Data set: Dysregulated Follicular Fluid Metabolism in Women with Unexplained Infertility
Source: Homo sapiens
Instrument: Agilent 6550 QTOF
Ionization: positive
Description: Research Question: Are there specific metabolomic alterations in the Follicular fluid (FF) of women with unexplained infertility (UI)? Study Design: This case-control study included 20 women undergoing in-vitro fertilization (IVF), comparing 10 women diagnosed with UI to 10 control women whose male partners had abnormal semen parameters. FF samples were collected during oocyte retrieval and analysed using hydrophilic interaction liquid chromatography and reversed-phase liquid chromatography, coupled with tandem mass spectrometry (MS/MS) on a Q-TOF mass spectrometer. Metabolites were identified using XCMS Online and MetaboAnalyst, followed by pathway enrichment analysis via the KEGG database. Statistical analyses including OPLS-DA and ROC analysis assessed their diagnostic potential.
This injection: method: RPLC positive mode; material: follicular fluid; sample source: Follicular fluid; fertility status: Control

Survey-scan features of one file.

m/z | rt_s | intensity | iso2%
333.2007 | 298 | 1.7e3 | -
155.1417 | 298 | 1.6e3 | -
494.1887 | 298 | 1.6e3 | -
379.1906 | 298 | 1.5e3 | -
157.0825 | 298 | 1.5e3 | -
402.2434 | 298 | 1.1e3 | -
193.0863 | 298 | 9.5e2 | -
128.1061 | 303 | 1.1e4 | -
139.0742 | 303 | 5.4e3 | -
113.0587 | 303 | 4.7e3 | -
312.2363 | 303 | 4.1e3 | -
390.2466 | 303 | 3.4e3 | -
374.2505 | 303 | 2.9e3 | -
296.1837 | 303 | 2.7e3 | -
331.2248 | 303 | 2.6e3 | -
116.1058 | 303 | 2.5e3 | -
359.2169 | 303 | 2.5e3 | -
269.1339 | 303 | 2.3e3 | -
178.0876 | 303 | 2.0e3 | -
157.0778 | 303 | 1.9e3 | -
153.0538 | 303 | 1.8e3 | -
214.1787 | 303 | 1.6e3 | -
287.1447 | 307 | 6.8e3 | -
155.1056 | 307 | 6.3e3 | -
251.1831 | 307 | 4.9e3 | -
406.2585 | 307 | 4.1e3 | -
169.1303 | 307 | 3.9e3 | -
229.1412 | 307 | 3.9e3 | -
161.0947 | 307 | 3.5e3 | -
208.1683 | 307 | 3.0e3 | -
219.1013 | 307 | 2.9e3 | -
180.1077 | 307 | 2.9e3 | -
326.2146 | 307 | 2.6e3 | -
225.1474 | 307 | 2.5e3 | -
358.2198 | 307 | 1.9e3 | -
490.2622 | 307 | 1.8e3 | -
192.1038 | 307 | 1.8e3 | -
210.1489 | 307 | 1.7e3 | -
139.0381 | 307 | 1.4e3 | -
436.3386 | 307 | 1.3e3 | -
201.1017 | 307 | 1.3e3 | -
350.2596 | 307 | 1.3e3 | -
285.1290 | 307 | 1.1e3 | -
288.2132 | 307 | 1.1e3 | -
256.8190 | 307 | 9.1e2 | -
305.2100 | 310 | 1.2e4 | -
258.1683 | 310 | 6.8e3 | -
226.1789 | 310 | 6.2e3 | -
355.1891 | 310 | 6.0e3 | -
317.1195 | 310 | 5.3e3 | -
166.0863 | 310 | 4.4e3 | -
438.2619 | 310 | 3.3e3 | -
290.2671 | 310 | 3.1e3 | -
330.1897 | 310 | 3.0e3 | -
233.1157 | 310 | 2.8e3 | -
269.1751 | 310 | 2.7e3 | -
219.1358 | 310 | 2.7e3 | -
392.2626 | 310 | 2.5e3 | -
385.2016 | 310 | 2.3e3 | -
181.0828 | 310 | 2.2e3 | -
169.1574 | 310 | 1.9e3 | -
226.1435 | 310 | 1.9e3 | -
154.1232 | 310 | 1.9e3 | -
171.1378 | 310 | 1.9e3 | -
365.1923 | 310 | 1.8e3 | -
210.1158 | 310 | 1.7e3 | -
228.1040 | 310 | 1.1e3 | -
203.0510 | 315 | 1.0e4 | -
259.1643 | 315 | 9.9e3 | -
281.1937 | 315 | 9.8e3 | -
333.1496 | 315 | 8.7e3 | -
137.0954 | 315 | 7.6e3 | -
130.0645 | 315 | 6.9e3 | -
330.2250 | 315 | 5.2e3 | -
191.1049 | 315 | 4.9e3 | -
251.1609 | 315 | 3.1e3 | -
198.1841 | 315 | 2.6e3 | -
212.1276 | 315 | 2.6e3 | -
293.1731 | 315 | 2.2e3 | -
266.2111 | 315 | 1.9e3 | -
184.1682 | 315 | 1.4e3 | -
213.1258 | 315 | 1.3e3 | -
299.1429 | 315 | 1.3e3 | -
166.1228 | 315 | 1.1e3 | -
308.7603 | 315 | 1.1e3 | -
183.0796 | 320 | 1.2e4 | -
151.1105 | 320 | 9.5e3 | -
108.0805 | 320 | 9.3e3 | -
533.3031 | 320 | 7.9e3 | -
183.1368 | 320 | 6.8e3 | -
331.1348 | 320 | 6.4e3 | -
476.2559 | 320 | 5.9e3 | -
172.1685 | 320 | 5.7e3 | -
149.0586 | 320 | 5.6e3 | -
314.2177 | 320 | 5.4e3 | -
205.1205 | 320 | 5.2e3 | -
199.1428 | 320 | 4.5e3 | -
301.1613 | 320 | 3.7e3 | -
137.0596 | 320 | 2.7e3 | -
175.0745 | 320 | 1.9e3 | -
